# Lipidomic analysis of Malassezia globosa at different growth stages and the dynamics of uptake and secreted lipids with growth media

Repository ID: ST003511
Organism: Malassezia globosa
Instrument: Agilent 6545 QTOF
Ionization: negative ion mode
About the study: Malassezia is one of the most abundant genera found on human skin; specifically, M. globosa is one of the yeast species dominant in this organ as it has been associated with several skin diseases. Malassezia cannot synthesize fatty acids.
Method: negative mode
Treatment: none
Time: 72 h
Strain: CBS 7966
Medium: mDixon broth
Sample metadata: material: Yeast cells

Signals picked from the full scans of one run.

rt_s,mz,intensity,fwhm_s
1363,1218.136,1.3e3,10
1363,1440.191,1.1e3,7
1363,247.061,1.1e3,14
1363,1994.167,9.4e2,9
1364,105.017,2.0e3,8
1364,128.999,1.9e3,3
1364,1277.103,1.7e3,9
1364,265.052,1.5e3,6
1364,104.021,1.3e3,7
1364,1848.145,9.3e2,7
1364,204.017,1.3e3,11
1364,277.054,9.4e2,3
1364,415.322,2.2e3,6
1364,501.362,2.0e3,9
1364,1781.180,1.9e3,8
1364,1904.113,1.5e3,8
1364,203.016,1.3e3,19
1364,305.048,1.3e3,9
1364,414.311,1.2e3,8
1364,1788.176,1.1e3,9
1364,1902.114,1.1e3,9
1365,1842.148,2.2e3,9
1365,1278.103,2.2e3,9
1365,461.331,1.5e3,12
1365,144.052,1.3e3,6
1365,1217.137,1.2e3,9
1365,430.271,1.9e3,8
1365,446.320,1.7e3,9
1365,1563.122,1.5e3,7
1365,429.303,1.4e3,10
1365,567.381,1.2e3,8
1365,413.309,2.0e3,9
1365,260.008,1.2e3,11
1365,274.061,1.2e3,10
1366,261.004,1.5e3,8
1366,995.879,1.2e3,7
1366,501.308,1.2e3,7
1366,205.052,1.6e3,13
1366,1219.134,1.3e3,9
1366,743.140,1.3e3,9
1366,201.056,1.1e3,15
1366,460.334,1.0e3,6
1366,136.892,9.5e2,12
1367,232.013,1.8e3,10
1367,487.367,1.3e3,5
1367,769.622,1.0e3,8
1367,257.939,9.7e2,4
1368,112.007,1.5e3,3
1368,543.317,1.2e3,17
1368,593.130,1.1e3,12
1368,202.999,1.1e3,12
1368,248.963,9.2e2,4
1369,113.003,1.8e3,16
1370,190.019,9.7e2,16
1372,132.867,1.7e3,6
1372,114.006,9.5e2,2
1372,501.307,9.8e2,6
1373,340.205,1.0e3,12
1374,163.003,9.6e2,6
1375,490.316,1.1e3,10
1375,1789.389,1.9e3,5
1376,1680.391,2.1e3,5
1376,326.188,1.2e3,3
1377,559.328,1.0e3,10
1377,371.066,1.3e3,8
1377,136.892,1.1e3,5
1378,513.328,1.1e3,12
1379,157.014,1.2e3,10
1380,415.317,1.6e3,12
1380,191.015,1.1e3,7
1381,147.009,1.4e3,3
1381,156.014,1.1e3,3
1381,104.021,9.3e2,2
1382,747.617,1.1e3,12
1382,116.928,1.5e3,4
1382,157.010,1.1e3,2
1382,1993.499,1.0e3,5
1383,257.938,1.2e3,10
1383,315.077,1.2e3,5
1383,1129.744,1.1e3,3
1383,1987.496,9.2e2,4
1383,1988.500,1.8e3,4
1383,312.172,1.1e3,4
1384,314.081,2.0e3,3
1384,204.017,1.0e3,20
1384,149.009,1.7e3,5
1384,443.321,9.7e2,16
1384,309.175,9.3e2,13
1384,177.003,9.2e2,5
1384,297.048,1.6e3,3
1384,224.029,1.2e3,5
1384,167.038,9.7e2,4
1385,825.631,1.0e3,19
1385,133.010,1.6e3,3
1385,104.021,1.0e3,4
1385,157.014,9.5e2,1
1386,118.899,1.1e3,5
1386,982.990,1.1e3,16
1386,542.321,1.1e3,14
1387,290.054,9.6e2,6
1387,139.007,1.8e3,12
1388,531.318,1.8e3,26
1388,321.210,9.7e2,2
1389,573.310,1.3e3,8
1389,1881.452,1.1e3,4
1389,1911.463,9.5e2,4
1389,147.009,1.6e3,5
1389,955.971,1.2e3,14
1389,1779.457,1.1e3,4
1390,118.996,1.2e3,3
1390,1825.465,1.5e3,4
1390,415.314,1.7e3,7
1391,337.206,2.3e3,6
1391,1910.453,9.6e2,5
1391,461.330,1.1e3,4
1391,559.327,9.2e2,8
1391,756.627,1.0e3,15
1391,1729.423,9.5e2,4
1393,136.863,1.0e3,4
1393,205.014,1.7e3,19
1394,102.005,1.1e3,5
1395,413.309,2.0e3,11
1395,1725.213,1.9e3,9
1395,743.141,1.1e3,12
1395,1847.146,1.0e3,10
1395,1722.214,1.8e3,10
1395,1675.391,1.4e3,6
1395,412.312,1.3e3,11
1395,431.300,1.2e3,6
1395,1865.405,1.2e3,5
1395,399.294,1.1e3,9
1395,231.015,9.5e2,9
1396,233.010,2.1e3,10
1396,1278.103,1.7e3,10
1396,313.219,1.5e3,6
1396,429.304,1.5e3,10
1396,399.313,1.3e3,14
1396,1440.192,1.1e3,8
1396,294.182,1.0e3,4
1396,272.985,9.2e2,9
1396,1501.157,2.0e3,7
1396,1782.182,2.0e3,10
1396,289.058,1.9e3,5
1396,114.005,1.6e3,4
1396,203.000,1.5e3,4
1396,224.030,1.4e3,7
1396,1281.099,1.4e3,11
1396,444.322,1.2e3,10
1396,165.001,1.2e3,2
1396,1902.111,1.1e3,6
1396,166.042,1.0e3,3
1396,118.899,9.5e2,6
1396,1677.393,2.1e3,6
1396,261.004,1.8e3,6
1396,1846.144,1.4e3,10
1396,104.021,1.4e3,10
1396,369.303,1.1e3,3
1396,298.048,1.1e3,8
1396,1727.208,1.0e3,7
1396,277.054,1.0e3,5
1397,115.002,2.2e3,6
1397,265.052,1.6e3,3
1397,190.019,1.3e3,9
1397,1721.214,1.2e3,10
1397,319.100,9.2e2,4
1397,275.057,2.0e3,5
1397,1502.157,1.9e3,8
1397,144.052,1.7e3,4
1397,304.052,1.6e3,6
1397,607.460,1.6e3,5
1397,713.622,1.5e3,6
1397,305.048,1.5e3,7
1397,399.311,1.4e3,6
1397,1219.135,1.4e3,9
1397,764.602,1.2e3,8
1397,190.004,1.1e3,5
1397,217.053,1.1e3,3
1397,260.008,9.6e2,10
1397,453.291,2.2e3,8
1397,509.318,1.9e3,6
1397,1786.180,1.8e3,10
1397,1500.159,1.6e3,10
1397,1277.102,1.5e3,10
1397,201.056,1.3e3,7
1397,173.061,1.2e3,7
1397,1504.156,1.1e3,5
1397,1680.392,1.0e3,7
1397,104.001,9.9e2,10
1397,276.058,9.5e2,5
1398,1843.146,2.0e3,9
1398,274.060,1.9e3,5
1398,415.321,1.9e3,6
1398,1676.393,1.7e3,6
1398,1602.376,1.0e3,7
1398,264.055,9.7e2,6
1398,113.003,2.1e3,5
1398,1218.136,1.3e3,11
1398,1017.910,9.7e2,5
1398,200.059,9.4e2,8
1398,132.868,2.2e3,7
1398,445.085,9.7e2,5
1399,416.325,2.1e3,9
1399,1279.103,2.0e3,11
1399,371.067,1.9e3,6
1399,1842.146,1.3e3,9
1399,174.007,1.2e3,3
1399,1217.136,1.0e3,10
1399,500.366,1.9e3,9
1399,527.449,1.7e3,10
1399,1726.212,1.6e3,10
1399,1781.180,1.4e3,11
1399,1503.158,1.2e3,9
1399,414.327,1.2e3,10
1399,1441.191,1.1e3,9
1399,292.056,9.7e2,5
1399,543.444,9.3e2,6
1399,202.002,9.2e2,10
1399,205.053,1.9e3,9
1399,447.315,1.8e3,15
1399,414.311,1.7e3,5
1399,129.021,1.4e3,18
1400,461.329,1.7e3,9
1400,1499.158,1.2e3,7
1400,309.175,1.1e3,14
1400,186.007,2.0e3,14
1400,157.013,1.7e3,6
1400,460.334,1.2e3,6
1400,185.010,1.0e3,12
1401,446.320,1.8e3,10
1401,132.013,1.0e3,18
1401,415.320,2.0e3,6
1401,487.362,1.8e3,8
1403,415.308,1.9e3,3
1403,769.622,9.6e2,14
1403,559.314,9.5e2,3
1404,490.320,9.7e2,4
1404,163.003,9.5e2,8
1404,257.938,1.1e3,12
1405,1755.410,1.3e3,6
1406,1863.403,1.7e3,4
1406,225.026,1.0e3,6
1406,1863.411,1.9e3,4
1406,1749.413,2.3e3,5
1406,1169.751,1.2e3,4
1407,149.009,1.6e3,5
1407,1167.255,1.4e3,2
1407,312.173,1.1e3,5
1407,315.077,9.5e2,5
1407,558.320,9.2e2,2
1408,1168.254,2.1e3,4
1408,314.080,2.0e3,4
1408,241.057,1.3e3,6
1408,248.960,1.0e3,9
1410,517.321,1.3e3,20
1410,573.309,9.7e2,18
1411,326.189,1.4e3,10
1411,501.306,1.3e3,7
1411,415.315,1.7e3,9
1412,335.013,9.8e2,16
1414,490.320,9.3e2,12
1414,1027.867,1.2e3,13
1415,1966.475,1.7e3,4
1415,1900.477,1.4e3,2
1415,1853.476,1.0e3,5
1416,559.320,9.9e2,8
1416,415.309,1.4e3,4
1416,1859.473,1.2e3,3
1416,532.320,1.1e3,4
1417,156.013,1.1e3,3
1417,415.317,1.5e3,2
1417,118.996,1.2e3,9
1417,157.015,9.3e2,2
1417,490.315,9.3e2,8
1418,559.313,1.3e3,9
1418,1807.439,1.2e3,3
1419,218.928,1.2e3,2
1419,265.148,1.4e3,15
1419,725.643,1.2e3,7
1420,516.324,1.7e3,20
1420,248.961,1.3e3,4
1420,530.320,1.5e3,18
1421,490.308,1.1e3,2
1423,755.533,9.9e2,5
1423,162.007,9.2e2,6
1423,104.001,1.2e3,3
1424,443.351,1.9e3,20
1424,146.012,1.2e3,12
1424,501.307,1.1e3,8
1424,531.317,1.9e3,21
1424,543.317,1.2e3,29
1424,542.320,1.0e3,8
1425,559.325,1.1e3,4
1425,490.315,9.8e2,3
1425,255.234,9.1e2,10
1425,257.937,1.5e3,1
1426,202.019,1.1e3,15
1426,461.330,1.9e3,22
1426,471.332,1.0e3,5
1426,769.620,9.2e2,5
1427,446.320,1.6e3,12
1427,157.014,1.5e3,10
1427,500.365,1.5e3,10
1427,1843.147,1.3e3,10
1427,191.016,1.2e3,8
1427,1725.210,1.2e3,10
1427,430.272,2.1e3,6
1427,1750.412,1.5e3,8
1427,567.381,1.2e3,7
1428,205.014,2.2e3,11
1428,232.013,1.8e3,12
1428,1782.181,1.4e3,10
1428,202.002,1.3e3,5
1428,190.004,1.2e3,4
1428,115.002,2.2e3,5
1428,305.048,2.1e3,7
1428,509.318,1.9e3,8
1428,201.055,1.3e3,4
1428,1279.103,1.3e3,16
1428,203.000,1.2e3,8
1428,1842.148,1.1e3,9
1428,1846.145,9.2e2,8
1428,713.623,1.4e3,6
1428,1204.771,1.3e3,4
1428,1191.771,1.1e3,3
1428,529.320,1.0e3,5
1428,305.105,9.6e2,4
1429,175.004,1.6e3,9
1429,607.461,1.5e3,5
1429,173.061,1.4e3,6
1429,1754.409,1.3e3,6
1429,1213.787,1.3e3,3
1429,1677.392,1.2e3,10
1429,299.046,1.2e3,8
1429,1749.410,1.1e3,8
1429,1786.177,1.1e3,10
1429,150.009,1.0e3,2
1429,299.203,9.6e2,7
1429,1211.291,9.3e2,3
1429,529.464,2.3e3,5
1429,1213.290,1.8e3,3
1429,275.056,1.8e3,7
1429,261.004,1.8e3,9
1429,318.104,1.7e3,3
1429,114.005,1.7e3,4
1429,217.052,1.7e3,4
1429,1844.146,1.6e3,10
1429,200.059,1.4e3,8
1429,319.100,1.3e3,4
1429,265.052,1.3e3,8
1429,264.055,1.2e3,6
1429,1277.103,1.1e3,13
1429,1218.819,9.7e2,3
1429,144.052,2.2e3,5
1429,304.051,2.1e3,7
1429,203.016,1.7e3,5
1429,764.603,1.6e3,7
1429,147.009,1.3e3,8
1429,303.055,9.4e2,5
1430,289.058,1.5e3,6
1430,1753.410,1.2e3,7
1430,272.985,1.2e3,9
1430,454.292,1.2e3,7
1430,104.021,1.6e3,5
1430,247.061,1.3e3,4
1430,255.233,1.1e3,3
1430,277.055,1.0e3,6
1430,294.182,9.7e2,8
1430,117.000,9.4e2,5
1430,186.007,2.2e3,9
1430,428.272,1.9e3,7
1430,1501.158,1.1e3,8
1430,1676.392,9.6e2,7
1431,219.028,1.1e3,10
1431,298.049,2.1e3,8
1431,418.326,2.0e3,7
1431,485.321,1.7e3,4
1431,1845.146,1.3e3,10
1431,528.453,1.0e3,7
1431,156.014,1.0e3,8
1431,248.959,1.0e3,3
1431,373.065,9.5e2,7
1431,1953.475,1.4e3,5
1431,1602.377,1.1e3,9
1432,1937.427,2.1e3,5
1432,190.019,1.3e3,10
1432,274.060,1.2e3,10
1432,1916.426,9.3e2,5
1432,659.401,2.2e3,11
1432,102.005,1.2e3,46
1432,502.365,1.1e3,11
1432,1868.429,1.0e3,6
1432,1956.480,9.1e2,4
1432,1647.986,9.1e2,24
1432,416.325,2.3e3,12
1432,309.174,1.3e3,3
1432,445.086,1.0e3,9
1432,161.004,9.7e2,3
1433,372.067,1.5e3,4
1433,1952.475,1.0e3,5
1433,1909.428,9.7e2,4
